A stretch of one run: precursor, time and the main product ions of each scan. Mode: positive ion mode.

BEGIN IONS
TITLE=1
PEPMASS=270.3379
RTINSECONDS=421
180.103 78
186.928 73
189.155 87
229.063 80
229.123 78
230.949 71
237.187 75
239.084 73
241.097 76
250.241 84
251.937 100
254.207 82
268.077 71
268.256 80
END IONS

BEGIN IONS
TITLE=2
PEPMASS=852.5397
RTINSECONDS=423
177.125 12
359.198 12
430.266 11
563.298 25
629.462 13
649.375 12
699.456 12
716.379 19
784.484 100
785.491 52
796.488 21
797.463 14
806.463 31
852.531 14
END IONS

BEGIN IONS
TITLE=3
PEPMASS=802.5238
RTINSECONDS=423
226.947 5
239.164 5
405.215 10
438.314 4
572.537 5
619.349 4
676.399 7
705.111 5
741.456 5
797.484 6
798.489 100
798.587 7
799.488 64
800.457 77
END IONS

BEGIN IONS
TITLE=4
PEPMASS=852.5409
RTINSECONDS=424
101.094 8
164.106 8
242.920 7
369.159 8
431.869 8
601.396 11
784.479 100
785.484 50
786.489 18
796.478 9
800.435 10
806.462 12
812.434 9
852.543 14
END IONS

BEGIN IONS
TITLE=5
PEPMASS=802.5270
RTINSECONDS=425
226.957 4
320.160 5
406.178 5
418.225 4
484.502 6
503.237 5
676.376 5
699.616 5
774.507 4
788.842 4
797.474 7
798.487 94
799.489 40
800.458 100
END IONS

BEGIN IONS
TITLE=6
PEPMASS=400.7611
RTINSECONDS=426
242.084 61
303.140 72
305.187 56
315.178 53
321.148 52
322.153 56
341.709 54
349.719 58
355.011 52
368.170 61
372.226 57
389.246 69
393.734 85
399.239 100
END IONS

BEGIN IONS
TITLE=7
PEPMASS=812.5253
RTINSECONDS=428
135.048 4
369.264 4
404.209 6
405.238 7
452.436 4
465.536 4
490.280 4
648.738 4
664.810 4
675.354 5
688.416 4
714.979 4
753.479 4
810.495 100
END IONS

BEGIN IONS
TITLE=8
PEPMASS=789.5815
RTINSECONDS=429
194.114 7
297.216 9
390.203 8
391.198 9
406.720 7
422.291 10
492.247 8
661.354 10
682.463 7
691.771 7
774.501 15
785.484 100
786.489 88
787.494 30
END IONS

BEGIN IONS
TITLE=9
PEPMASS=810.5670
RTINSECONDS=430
302.177 100
348.199 40
404.216 67
420.200 63
422.226 62
617.353 62
679.740 42
688.382 48
689.399 67
707.472 59
708.472 56
743.282 42
753.482 48
800.820 43
END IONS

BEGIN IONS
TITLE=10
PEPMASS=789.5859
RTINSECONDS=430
100.112 18
194.113 13
212.131 11
234.182 11
242.175 11
297.212 11
662.375 9
682.455 9
774.505 12
775.500 11
784.522 9
785.487 95
786.490 100
787.493 39
END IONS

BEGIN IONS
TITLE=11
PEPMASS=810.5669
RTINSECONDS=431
226.948 44
302.174 48
404.220 87
405.239 59
418.227 53
663.396 50
672.390 49
683.423 64
688.388 62
689.392 53
707.472 100
708.485 47
736.453 46
753.477 54
END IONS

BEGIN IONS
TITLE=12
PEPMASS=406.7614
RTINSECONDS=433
145.827 65
175.100 64
223.057 66
226.958 77
285.111 88
316.169 69
317.151 100
346.179 65
348.147 64
350.889 62
357.198 71
358.707 77
375.075 71
379.214 65
END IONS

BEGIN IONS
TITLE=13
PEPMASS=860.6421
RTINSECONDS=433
170.126 35
253.152 34
448.176 35
590.319 38
631.361 51
690.441 100
697.725 42
724.803 34
739.236 34
748.320 36
796.483 92
812.454 84
812.842 38
858.432 55
END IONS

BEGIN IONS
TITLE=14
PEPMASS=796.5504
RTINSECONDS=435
226.950 30
302.174 36
346.237 23
404.212 98
405.223 37
422.228 28
617.351 22
618.350 29
658.377 24
659.379 25
674.369 48
675.372 23
683.400 29
693.452 100
END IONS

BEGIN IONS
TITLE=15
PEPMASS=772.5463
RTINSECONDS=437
107.968 39
158.963 56
212.127 44
226.950 51
234.188 100
367.236 41
373.243 47
377.205 52
418.890 42
438.065 48
513.390 40
660.382 40
669.460 40
725.231 40
END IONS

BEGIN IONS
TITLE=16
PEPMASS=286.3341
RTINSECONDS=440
91.914 18
145.068 18
191.149 24
193.215 18
202.011 24
214.926 17
239.038 24
240.227 18
252.939 18
268.298 35
271.905 28
283.162 17
284.073 15
284.335 100
END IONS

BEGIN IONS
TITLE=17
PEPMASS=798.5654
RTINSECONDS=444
302.179 3
376.181 3
404.213 9
405.217 2
490.258 3
674.370 7
675.355 2
693.450 4
694.447 2
696.473 3
721.371 2
739.446 3
741.468 4
796.482 100
END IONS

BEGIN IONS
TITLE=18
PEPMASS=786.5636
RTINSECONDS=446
226.953 8
278.225 5
304.184 5
339.230 5
404.215 12
408.213 8
408.742 6
635.572 5
644.367 7
720.870 5
729.466 7
742.496 5
775.045 8
784.483 100
END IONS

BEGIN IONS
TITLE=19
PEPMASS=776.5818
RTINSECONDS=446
184.136 22
194.118 22
212.125 23
228.158 22
236.200 100
297.214 38
325.211 39
339.228 15
410.291 15
431.824 16
439.300 17
495.308 20
513.321 15
774.498 50
END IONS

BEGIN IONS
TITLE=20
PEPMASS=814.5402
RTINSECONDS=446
158.970 19
175.079 22
234.187 21
278.202 21
323.184 21
413.127 21
438.144 22
575.479 23
606.830 25
738.683 20
774.424 22
810.486 86
812.461 100
812.538 35
END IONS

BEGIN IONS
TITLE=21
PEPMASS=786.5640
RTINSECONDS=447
137.058 9
288.917 14
325.219 12
374.239 9
401.745 10
404.212 17
644.366 14
660.355 20
681.445 11
696.285 11
711.870 10
729.484 11
784.479 100
784.565 10
END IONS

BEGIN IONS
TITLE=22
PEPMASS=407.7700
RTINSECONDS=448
166.120 57
236.200 51
249.089 87
267.102 100
285.116 37
317.152 45
335.160 52
353.172 99
357.221 41
363.154 38
377.285 42
379.223 75
389.244 48
400.734 45
END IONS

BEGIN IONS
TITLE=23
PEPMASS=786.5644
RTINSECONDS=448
323.205 23
347.204 21
390.195 30
404.212 25
407.728 25
409.228 23
522.293 23
561.304 23
589.303 22
683.476 31
683.506 28
730.480 26
740.603 23
784.483 100
END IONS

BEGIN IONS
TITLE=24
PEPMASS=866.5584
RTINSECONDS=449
273.116 7
344.854 4
407.737 4
569.321 11
713.477 8
713.536 4
741.486 5
798.498 100
799.498 41
800.500 18
801.504 6
809.949 5
820.480 13
821.483 5
END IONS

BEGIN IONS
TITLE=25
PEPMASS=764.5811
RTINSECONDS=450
170.117 33
211.227 18
214.143 49
238.216 88
239.220 28
283.202 100
284.210 22
311.197 54
313.254 29
424.280 28
438.306 19
499.318 26
500.335 27
651.429 23
END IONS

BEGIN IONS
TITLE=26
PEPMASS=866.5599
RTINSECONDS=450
390.124 6
462.326 6
472.369 6
570.352 8
635.432 5
713.477 6
714.501 10
719.439 5
742.782 7
798.496 100
799.499 45
800.499 8
820.474 19
821.474 10
END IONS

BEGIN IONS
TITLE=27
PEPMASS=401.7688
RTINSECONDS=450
208.934 40
254.083 48
283.263 44
309.209 47
314.197 62
316.198 53
320.852 40
321.149 56
359.136 44
371.147 41
385.756 70
399.309 100
399.748 49
400.244 85
END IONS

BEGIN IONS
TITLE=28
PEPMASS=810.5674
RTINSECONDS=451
350.892 71
409.151 62
420.124 62
447.309 62
457.861 65
466.523 59
555.311 60
674.355 100
690.341 62
691.361 60
757.505 68
761.401 65
773.002 62
786.470 78
END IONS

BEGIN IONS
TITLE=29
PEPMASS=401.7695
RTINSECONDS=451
86.097 65
142.081 75
238.216 60
253.085 75
303.141 73
310.207 68
321.152 81
339.158 80
350.223 68
362.169 89
379.295 100
385.977 60
399.308 74
399.743 89
END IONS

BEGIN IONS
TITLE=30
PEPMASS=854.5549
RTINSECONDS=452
226.951 9
268.958 8
371.158 8
373.008 7
555.310 15
707.094 9
764.522 8
774.850 7
786.414 8
786.495 100
787.500 43
788.505 25
788.619 8
808.470 23
END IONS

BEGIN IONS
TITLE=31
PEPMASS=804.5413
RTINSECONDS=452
353.181 4
401.744 5
405.208 4
450.310 4
508.230 4
520.279 4
535.318 4
582.584 5
602.862 4
661.354 6
800.256 4
800.506 71
801.505 38
802.474 100
END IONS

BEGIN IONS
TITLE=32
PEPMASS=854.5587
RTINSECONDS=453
150.162 7
349.299 7
358.204 7
461.876 7
581.322 7
601.381 7
701.487 11
742.294 8
776.746 7
786.498 100
787.500 34
787.603 7
789.510 9
808.486 8
END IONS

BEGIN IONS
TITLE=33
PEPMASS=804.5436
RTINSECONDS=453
191.100 3
376.178 4
423.233 4
609.686 4
609.750 3
661.331 3
676.729 4
677.345 4
690.374 4
774.324 4
799.504 4
800.506 31
801.507 17
802.472 100
END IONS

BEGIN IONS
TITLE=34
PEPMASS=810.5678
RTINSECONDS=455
200.941 77
217.076 66
226.948 69
268.185 79
312.197 82
408.967 74
419.292 69
474.274 77
546.693 77
701.349 72
706.099 61
753.787 100
787.195 67
807.460 84
END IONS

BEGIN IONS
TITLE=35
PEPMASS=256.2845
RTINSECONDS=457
93.004 79
100.077 100
107.970 79
116.104 88
137.098 100
141.167 100
147.077 71
163.941 89
190.971 82
214.914 75
222.183 82
224.884 75
238.101 75
243.889 73
END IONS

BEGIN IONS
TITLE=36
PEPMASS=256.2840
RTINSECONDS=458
121.097 63
128.913 82
135.111 68
142.956 73
178.989 100
204.053 70
205.089 63
206.199 75
207.190 63
219.170 87
221.203 65
226.182 62
236.936 73
237.175 75
END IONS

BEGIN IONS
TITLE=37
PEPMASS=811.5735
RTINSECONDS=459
158.961 45
184.034 51
196.203 55
226.953 100
268.955 48
301.180 51
406.132 54
415.253 49
675.313 47
688.375 46
728.214 54
778.473 49
786.471 46
809.583 68
END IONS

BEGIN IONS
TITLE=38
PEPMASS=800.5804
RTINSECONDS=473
218.930 4
226.949 6
347.198 5
377.181 5
404.211 15
617.346 5
658.383 5
674.362 5
694.467 5
700.424 5
788.493 4
796.481 25
797.485 17
798.497 100
END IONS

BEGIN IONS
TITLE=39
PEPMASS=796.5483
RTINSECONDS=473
301.197 57
404.212 76
405.217 65
495.874 68
504.293 67
534.398 60
629.244 73
658.377 60
659.384 75
674.368 83
684.413 57
740.470 57
743.481 100
782.114 61
END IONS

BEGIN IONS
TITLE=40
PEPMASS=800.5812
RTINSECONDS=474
306.205 18
404.216 31
405.222 17
422.221 16
658.375 24
659.373 12
674.372 22
676.383 12
687.428 16
697.493 35
743.501 12
796.477 19
797.486 24
798.500 100
END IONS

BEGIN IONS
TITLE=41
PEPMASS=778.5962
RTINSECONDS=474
194.115 60
212.128 81
228.158 87
238.214 100
266.210 46
282.203 44
297.217 63
325.212 87
410.295 96
438.303 45
439.312 44
666.443 55
751.540 74
776.523 46
END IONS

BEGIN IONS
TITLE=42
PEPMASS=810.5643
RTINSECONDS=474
199.113 98
226.950 75
332.929 77
342.851 75
421.888 79
508.833 81
598.848 86
616.239 100
672.398 84
688.385 96
689.432 82
735.462 98
735.972 74
808.689 79
END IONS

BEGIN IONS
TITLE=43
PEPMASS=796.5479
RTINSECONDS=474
156.084 22
306.199 40
404.216 99
405.224 29
422.238 40
504.262 51
535.302 23
658.384 22
674.374 100
687.435 26
697.479 71
698.500 45
743.488 58
793.556 23
END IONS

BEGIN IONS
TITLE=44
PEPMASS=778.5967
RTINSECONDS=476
166.122 30
184.133 26
212.127 42
213.126 36
226.949 26
228.157 33
238.217 100
297.217 58
313.243 29
325.213 68
438.296 34
513.324 43
514.321 29
750.547 38
END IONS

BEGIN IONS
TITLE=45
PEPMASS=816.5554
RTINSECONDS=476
286.164 35
302.182 44
374.101 39
423.230 40
463.135 36
505.267 34
522.247 35
545.276 33
695.272 34
728.214 35
812.509 100
813.509 82
814.457 59
814.508 64
END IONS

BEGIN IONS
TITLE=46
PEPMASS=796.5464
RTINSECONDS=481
140.065 65
226.947 39
270.032 39
288.920 51
345.242 37
376.185 64
404.214 100
405.223 52
498.917 46
504.263 66
557.375 46
610.905 43
674.383 57
697.480 68
END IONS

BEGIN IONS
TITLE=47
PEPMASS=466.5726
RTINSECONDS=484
165.031 51
224.930 60
240.268 54
248.169 54
265.160 49
283.277 73
353.261 100
408.747 54
409.250 50
410.240 80
418.894 65
424.147 56
429.747 65
455.179 52
END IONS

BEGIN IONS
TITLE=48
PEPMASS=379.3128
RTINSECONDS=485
87.066 59
158.970 46
184.134 70
203.176 53
225.135 51
233.068 54
240.764 53
309.888 49
320.656 100
337.211 48
341.191 52
342.247 59
377.170 47
377.213 53
END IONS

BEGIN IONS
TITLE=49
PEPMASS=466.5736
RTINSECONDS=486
242.279 67
242.918 79
337.113 85
387.159 100
402.175 85
418.905 87
462.886 88
END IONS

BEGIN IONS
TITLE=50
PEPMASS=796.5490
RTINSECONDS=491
158.965 63
270.985 51
288.922 57
332.145 39
365.404 42
379.330 39
398.894 58
404.214 48
405.210 49
658.388 44
659.362 40
674.376 100
695.487 40
793.550 60
END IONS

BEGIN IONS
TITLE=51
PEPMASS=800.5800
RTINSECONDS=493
226.952 10
380.194 9
390.199 11
404.212 15
421.888 10
466.541 10
648.742 10
659.396 10
662.350 10
758.401 10
794.975 12
796.486 29
797.486 33
798.495 100
END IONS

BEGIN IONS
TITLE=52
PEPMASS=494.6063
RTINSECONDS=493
125.074 45
165.169 57
220.928 100
242.276 53
263.026 41
288.918 58
292.911 58
377.955 61
383.157 57
423.782 74
468.244 58
476.118 49
492.544 91
END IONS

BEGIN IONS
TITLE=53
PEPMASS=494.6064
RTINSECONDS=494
128.954 33
226.909 33
226.951 62
249.854 32
270.320 32
288.925 100
321.055 29
353.251 33
356.907 32
403.161 28
424.892 27
432.799 30
457.452 33
492.546 37
END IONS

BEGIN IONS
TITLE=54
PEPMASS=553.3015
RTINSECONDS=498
230.922 62
237.156 74
278.896 54
288.919 100
328.838 54
352.792 58
362.879 58
415.893 55
432.353 55
492.860 64
529.006 70
536.331 68
551.325 62
551.631 54
END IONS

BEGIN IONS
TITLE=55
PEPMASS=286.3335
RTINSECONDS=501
52.068 22
98.104 22
132.918 23
134.079 20
142.872 24
158.965 25
216.924 31
219.118 26
220.937 31
231.179 30
255.872 26
268.291 20
283.276 22
284.297 100
END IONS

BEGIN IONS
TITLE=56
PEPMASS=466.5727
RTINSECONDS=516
214.262 52
226.946 100
242.927 49
244.243 60
262.928 48
266.096 55
270.912 51
271.266 81
282.901 69
331.919 48
349.254 57
357.148 51
463.562 51
464.368 49
END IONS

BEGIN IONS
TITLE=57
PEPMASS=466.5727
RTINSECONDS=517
214.251 20
235.132 22
242.284 22
264.930 22
267.150 22
317.188 19
342.932 19
348.143 23
401.164 19
407.339 20
408.738 19
418.653 20
463.439 23
464.367 100
END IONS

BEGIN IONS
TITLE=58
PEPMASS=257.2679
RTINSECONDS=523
103.075 100
111.083 25
113.135 27
117.092 24
129.094 26
139.111 25
149.132 24
159.136 37
187.167 30
195.157 24
233.217 30
240.262 28
245.742 25
255.233 28
END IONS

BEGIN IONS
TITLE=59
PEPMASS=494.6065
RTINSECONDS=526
102.105 26
155.093 29
156.084 27
158.973 35
166.085 28
220.935 46
288.923 100
294.968 37
357.984 27
390.290 27
410.728 30
453.042 36
487.557 34
492.547 35
END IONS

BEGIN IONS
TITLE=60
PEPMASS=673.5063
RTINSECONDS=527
146.121 84
207.060 87
294.986 95
301.204 82
332.947 76
335.227 78
382.834 76
384.861 95
387.281 80
454.360 82
516.328 82
669.452 100
669.974 85
671.920 87
END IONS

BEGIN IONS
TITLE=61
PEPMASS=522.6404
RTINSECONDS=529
184.888 89
262.922 75
270.312 83
296.847 100
410.482 75
415.171 91
448.252 100
454.843 96
491.232 79
491.589 81
518.837 74
519.272 92
519.332 83
520.297 77
END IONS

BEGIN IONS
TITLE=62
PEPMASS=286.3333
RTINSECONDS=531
91.912 3
102.088 5
121.005 4
121.099 3
127.906 3
168.146 3
181.134 3
186.184 3
220.933 6
228.213 3
230.890 4
283.227 3
284.256 3
284.294 100
END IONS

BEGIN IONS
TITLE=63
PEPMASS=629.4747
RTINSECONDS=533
149.128 78
155.099 85
158.963 86
194.935 81
227.957 69
347.217 76
357.078 69
362.922 71
446.300 81
509.849 76
547.989 68
599.867 73
610.381 71
627.452 100
END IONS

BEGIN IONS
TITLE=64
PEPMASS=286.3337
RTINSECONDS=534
109.098 6
184.883 5
220.935 7
248.169 4
265.264 4
276.691 4
282.059 5
284.024 4
284.294 100
284.336 10
END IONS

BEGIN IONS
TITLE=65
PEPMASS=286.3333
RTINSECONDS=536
130.964 9
137.133 9
150.101 9
162.825 9
183.797 9
188.160 9
216.063 10
220.930 9
230.907 12
243.927 9
253.200 11
276.036 9
283.283 9
284.295 100
END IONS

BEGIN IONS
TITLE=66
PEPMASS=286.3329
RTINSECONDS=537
102.091 11
113.137 11
121.099 12
153.973 11
162.096 14
172.129 9
217.120 9
220.934 10
228.892 12
253.225 12
258.879 9
268.263 12
284.294 100
284.336 13
END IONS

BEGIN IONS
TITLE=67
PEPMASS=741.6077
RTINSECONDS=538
132.984 60
200.947 48
216.930 45
226.951 100
377.178 62
429.470 64
472.900 56
539.973 48
600.709 48
650.898 67
670.418 51
673.229 48
678.329 56
711.540 73
END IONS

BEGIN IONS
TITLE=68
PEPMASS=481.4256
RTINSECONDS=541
186.134 61
226.969 68
230.931 64
288.933 71
323.265 58
331.214 100
341.238 60
367.273 58
370.154 57
373.346 60
443.267 64
475.422 74
478.359 58
478.895 68
END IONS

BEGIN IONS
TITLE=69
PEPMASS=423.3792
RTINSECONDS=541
162.938 69
202.909 85
223.121 83
263.061 69
281.206 67
288.927 65
295.201 75
297.262 79
337.814 75
376.023 71
389.330 71
420.315 69
421.144 100
421.229 54
END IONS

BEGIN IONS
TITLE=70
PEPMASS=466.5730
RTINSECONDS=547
136.979 71
142.160 69
184.891 80
194.024 65
215.204 95
231.176 100
236.198 80
242.286 76
273.960 64
375.850 85
383.164 71
411.724 69
438.185 69
446.858 73
END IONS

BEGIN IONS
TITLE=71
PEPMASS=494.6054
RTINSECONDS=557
158.963 21
220.939 14
226.948 100
237.098 13
241.101 13
288.917 27
294.942 13
295.208 14
368.847 14
386.236 16
448.657 14
468.469 13
491.744 13
492.548 27
END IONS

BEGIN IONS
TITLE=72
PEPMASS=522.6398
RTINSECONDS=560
158.962 46
244.172 37
253.177 39
270.314 60
282.272 37
283.172 37
296.148 40
431.790 42
437.852 40
453.325 54
506.483 43
515.239 42
520.432 36
520.571 100
END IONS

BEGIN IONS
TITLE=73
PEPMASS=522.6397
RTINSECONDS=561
211.056 43
219.136 40
251.306 59
252.877 47
252.902 60
264.257 43
270.310 100
274.768 43
320.859 49
465.463 46
484.893 49
505.597 54
506.506 42
520.837 45
END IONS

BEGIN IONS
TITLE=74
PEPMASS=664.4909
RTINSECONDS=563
158.963 50
226.949 95
242.927 52
243.166 52
306.904 49
430.909 84
436.971 56
526.858 59
634.898 48
654.442 50
661.015 48
661.961 100
662.381 49
662.461 57
END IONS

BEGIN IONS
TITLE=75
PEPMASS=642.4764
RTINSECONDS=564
226.951 100
241.046 54
269.187 59
277.138 54
301.221 56
357.145 61
362.924 72
366.254 57
371.163 65
442.864 52
509.858 84
640.263 58
640.432 78
640.932 61
END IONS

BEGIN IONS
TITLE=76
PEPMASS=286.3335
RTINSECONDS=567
138.964 32
155.017 35
158.099 43
172.133 29
175.061 30
217.118 26
217.232 33
219.099 32
220.936 38
248.244 32
267.085 32
276.711 33
284.295 100
END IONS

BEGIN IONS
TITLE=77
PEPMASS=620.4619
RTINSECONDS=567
202.981 53
226.958 88
269.965 54
298.170 56
309.234 59
334.315 54
382.309 58
414.861 65
453.170 60
505.035 78
522.600 57
590.209 54
617.427 100
618.925 62
END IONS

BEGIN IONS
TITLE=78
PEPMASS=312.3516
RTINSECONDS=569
116.102 71
173.013 58
192.097 64
215.108 53
232.825 53
263.203 73
269.944 56
271.280 58
279.006 61
296.265 56
310.225 65
310.307 100
END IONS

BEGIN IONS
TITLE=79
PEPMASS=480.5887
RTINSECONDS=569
191.965 60
220.937 100
344.877 62
346.886 62
461.069 79
477.361 71
END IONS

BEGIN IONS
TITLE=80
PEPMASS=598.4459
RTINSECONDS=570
133.085 47
226.956 62
265.160 47
328.153 40
336.927 39
341.243 43
417.242 41
430.910 43
451.738 53
523.834 40
578.481 49
587.909 98
591.459 40
596.424 100
END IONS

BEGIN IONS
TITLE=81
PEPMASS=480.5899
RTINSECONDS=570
155.180 91
179.104 68
226.948 81
242.289 70
254.280 68
257.109 77
270.307 68
288.917 68
334.677 74
430.659 68
457.998 100
478.495 53
END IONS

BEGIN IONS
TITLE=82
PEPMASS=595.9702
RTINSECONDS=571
166.088 100
226.947 95
252.883 82
253.130 73
288.934 90
322.873 73
330.913 84
362.341 90
371.159 71
495.554 73
550.571 73
564.359 71
592.869 69
593.562 71
END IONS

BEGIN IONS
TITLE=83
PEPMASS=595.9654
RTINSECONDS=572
158.968 53
216.930 45
226.956 53
253.875 49
288.921 100
348.133 57
353.915 44
383.823 48
398.207 55
530.771 51
561.362 57
588.397 55
592.395 48
594.319 52
END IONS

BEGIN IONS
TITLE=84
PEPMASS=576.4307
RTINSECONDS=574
133.088 40
147.045 41
226.951 71
243.151 45
258.150 41
380.280 39
442.862 42
509.875 42
565.396 40
573.423 50
573.909 100
573.977 40
574.405 57
574.813 44
END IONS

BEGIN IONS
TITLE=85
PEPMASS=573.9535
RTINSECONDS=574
184.983 49
226.947 100
242.923 61
249.179 64
252.886 67
256.258 48
342.137 61
371.895 52
390.199 54
506.985 54
507.133 51
540.348 49
540.732 59
566.413 72
END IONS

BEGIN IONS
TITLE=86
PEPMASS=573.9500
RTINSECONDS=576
107.082 79
158.965 80
179.143 75
180.983 89
188.985 79
224.902 89
226.950 77
246.100 75
247.094 100
416.697 96
453.940 93
540.352 86
541.356 80
565.404 86
END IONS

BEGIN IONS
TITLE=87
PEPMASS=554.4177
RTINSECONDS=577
134.093 38
166.093 46
220.963 37
254.144 43
320.677 34
361.107 41
417.737 36
533.508 36
543.381 56
550.925 36
551.358 52
551.895 100
552.390 90
552.885 55
END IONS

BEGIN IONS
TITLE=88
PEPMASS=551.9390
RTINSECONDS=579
133.092 100
140.070 66
166.085 83
188.105 97
200.161 69
253.212 64
301.217 77
348.210 97
361.292 69
413.870 66
425.315 75
532.508 81
543.378 67
543.965 67
END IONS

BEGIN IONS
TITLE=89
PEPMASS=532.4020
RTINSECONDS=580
92.970 78
144.078 77
197.135 80
210.112 64
239.935 64
250.157 68
262.931 68
373.209 61
486.788 72
489.804 99
521.369 100
521.863 66
529.868 70
530.375 100
END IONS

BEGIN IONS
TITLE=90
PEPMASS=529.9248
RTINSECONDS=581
181.967 44
242.921 46
261.138 49
358.782 59
403.298 56
424.311 53
424.902 46
443.211 42
517.514 54
519.399 68
521.364 57
521.846 44
526.502 47
527.392 100
END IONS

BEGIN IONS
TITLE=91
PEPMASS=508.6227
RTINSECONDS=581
177.109 12
226.950 25
263.178 10
288.916 16
306.888 15
362.926 12
424.380 54
424.417 12
425.376 15
451.802 12
474.201 10
474.318 10
506.377 100
506.560 13
END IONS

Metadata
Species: Cyanobacteria
Instrument: maXis
Preparation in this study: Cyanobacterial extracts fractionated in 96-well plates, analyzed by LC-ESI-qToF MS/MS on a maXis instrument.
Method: LC-ESI-qToF MS/MS, maXis
Title: Cyanobacteria
